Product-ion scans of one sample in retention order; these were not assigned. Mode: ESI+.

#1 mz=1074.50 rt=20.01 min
strong (>30%): 563.2061 697.5508 1051.5605 1052.8243 1053.4642 1055.7216 1057.6321 1057.6982 1060.4374 1060.6736 1063.5614 1067.6749 1068.6949 1071.5422

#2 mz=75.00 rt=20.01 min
strong (>30%): 59.0495
medium (5-30%): 53.0028 55.0549 60.0500 69.0461 70.0657
weak (<5%): 51.0223 53.0399 58.0308 60.0798 61.0332 65.0410 72.0798

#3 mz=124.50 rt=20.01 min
strong (>30%): 58.0656 59.0498 65.0391 118.0868
medium (5-30%): 59.0734 70.0652 72.0824 73.0655 77.0396 79.0541 91.0570 93.0614 121.0309 122.0972

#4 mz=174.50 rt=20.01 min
strong (>30%): 135.0418 149.0203 158.1518
medium (5-30%): 102.0933 105.0683 107.0476 135.1005 150.0268 156.0806 158.0923 161.0993 162.1121 170.0918 171.1499

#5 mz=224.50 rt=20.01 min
strong (>30%): 149.0208 205.1554 220.1795
medium (5-30%): 121.0250 133.0875 140.9975 145.0984 159.0651 206.1619 207.1675 217.1080 219.1702 221.1697 222.1090

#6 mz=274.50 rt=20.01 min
strong (>30%): 149.0229
medium (5-30%): 150.0269 205.0866 256.2990
weak (<5%): 57.0692 74.0949 121.0293 270.2848

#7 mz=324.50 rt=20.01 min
strong (>30%): 147.0784 197.9258 277.2141 281.2445 285.2399 309.2419
medium (5-30%): 96.9495 211.2041 278.2156 300.3486 304.2954 317.1108 321.2397 321.9019

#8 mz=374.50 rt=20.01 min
strong (>30%): 149.0232 199.9245 331.2634 349.2743 351.9290 371.3017
medium (5-30%): 313.2509 315.2633 323.8979 332.2655 355.2658 361.2868 363.2829 368.3106

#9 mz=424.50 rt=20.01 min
strong (>30%): 373.2726 375.3026 377.3285 389.3350 391.3088 393.3047 395.3137 397.3060 401.3165 405.3268 413.2707 413.3398 415.2899 419.3119

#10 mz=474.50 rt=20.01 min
strong (>30%): 411.3206 413.3387 429.3336 431.3497 445.3314 447.3457 448.3413 449.3570 461.3194 463.3389 464.3398 465.3492 466.3297 467.3416

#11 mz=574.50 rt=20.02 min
strong (>30%): 279.2281 550.3845 551.3905 552.3926 553.3835 555.3560 557.3768 559.3781 559.4711 562.3184 563.3434 567.3448 571.3397
medium (5-30%): 569.4059

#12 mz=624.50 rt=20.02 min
strong (>30%): 355.0710 600.4703 601.3958 603.4067 609.4089 610.1792 611.1818 611.3422 612.1769 615.4244 619.4104 620.4213 621.3981 622.4057

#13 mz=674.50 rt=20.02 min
strong (>30%): 184.0729 665.4233 666.4525
medium (5-30%): 651.4362 653.4377 654.4343 655.3737 656.4882 657.3817 659.3855 661.4038 662.4176 663.4204 667.4493

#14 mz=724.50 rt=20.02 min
strong (>30%): 184.0739 703.5773 704.5805 709.4509 713.5056 714.5008
medium (5-30%): 654.4367 701.5497 704.4287 705.5764 710.4435 711.4737 715.5024 716.5197

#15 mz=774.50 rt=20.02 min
strong (>30%): 184.0735 758.5692 759.5750
medium (5-30%): 185.0763 753.4771 756.5479 760.5779 761.5732
weak (<5%): 577.4783 737.4578 738.4539 754.4929 758.2211 766.5415

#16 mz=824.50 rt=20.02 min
strong (>30%): 184.0728 804.5432 806.5685 807.5724 808.5826 820.5236 821.5297
medium (5-30%): 761.4538 802.5662 803.5219 805.5520 809.5706 810.5520 822.5413

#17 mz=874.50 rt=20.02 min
strong (>30%): 599.4916 796.5108 857.5494 858.5442 863.5421 864.6142 869.5595 870.0599 870.4620 870.5287 871.5349
medium (5-30%): 865.6190 866.5150 872.5361

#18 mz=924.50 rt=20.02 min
strong (>30%): 547.2363 589.2998 901.5726 906.2552 906.6681 906.9908 907.6626 908.6541 912.6110 913.0023 913.5582 913.6129 918.5533 922.0234

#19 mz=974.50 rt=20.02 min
strong (>30%): 501.3084 525.2565 526.2563 527.2867 547.2344 606.2387 956.5519 958.5991 962.6696 964.5804 965.5815 966.7080 969.5405 972.5395

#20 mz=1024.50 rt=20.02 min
strong (>30%): 543.2905 547.2420 549.2189 563.2136 1004.6297 1005.6300 1007.6713 1008.5670 1008.6675 1011.6068 1012.5875 1014.5948 1016.5746 1021.5616

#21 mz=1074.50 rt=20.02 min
strong (>30%): 547.2326 631.3055 1052.6559 1053.0469 1053.6309 1055.6725 1055.7474 1056.6611 1059.6500 1060.6346 1061.6191 1061.7629 1071.6487 1072.2251

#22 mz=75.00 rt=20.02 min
strong (>30%): 59.0476
medium (5-30%): 53.0006 61.0308 69.0431 70.0629
weak (<5%): 51.0230 54.0013 55.0524 56.0560 60.0463 60.0791 65.0375 72.0786

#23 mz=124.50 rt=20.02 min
strong (>30%): 58.0640 59.0489 65.0386 118.0854 121.0283
medium (5-30%): 59.0718 72.0806 73.0629 77.0384 91.0543 109.0728 115.0523 119.0876 122.0950

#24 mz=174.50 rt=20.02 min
strong (>30%): 149.0208 158.1518
medium (5-30%): 77.0381 102.0906 117.0682 120.0768 133.0664 135.0451 135.1005 150.0255 158.0968 159.1555 163.0406 163.1187

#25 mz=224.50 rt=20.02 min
strong (>30%): 149.0239 205.1586 219.1748
medium (5-30%): 57.0690 119.0860 121.0266 129.0706 135.1178 145.1002 158.0284 159.0657 177.1280 217.1056 220.1798

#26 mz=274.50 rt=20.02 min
strong (>30%): 149.0219
medium (5-30%): 150.0257 205.0852 256.2979
weak (<5%): 57.0690 74.0951 121.0272

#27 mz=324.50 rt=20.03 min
strong (>30%): 147.0794 197.9247 277.2112 281.2452 285.2393 301.1363 304.2934 309.2369 317.1113
medium (5-30%): 121.0981 299.2561 300.3534 310.2431 321.2385

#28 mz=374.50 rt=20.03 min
strong (>30%): 149.0228 199.9235 331.2612 332.2635 349.2703 351.9286
medium (5-30%): 96.9491 124.9798 201.9208 323.8969 333.2794 350.2836 351.2836 361.2726

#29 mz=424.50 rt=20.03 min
strong (>30%): 371.2895 373.2817 375.3070 389.3356 393.2979 397.3028 405.3354 406.2713 409.2949 411.3211 413.3371 417.3073 419.3201 421.3252

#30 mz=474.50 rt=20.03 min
strong (>30%): 411.3252 413.3397 427.3175 429.3355 431.3496 445.3311 447.3442 449.3591 450.3670 461.3185 463.3369 465.3542 466.3307 467.3575

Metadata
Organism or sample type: Homo sapiens
MS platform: TripleTOF 5600+
Method: SWATH positive mode
Clinical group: NASH with hepatocellular carcinoma
Material: serum
Project: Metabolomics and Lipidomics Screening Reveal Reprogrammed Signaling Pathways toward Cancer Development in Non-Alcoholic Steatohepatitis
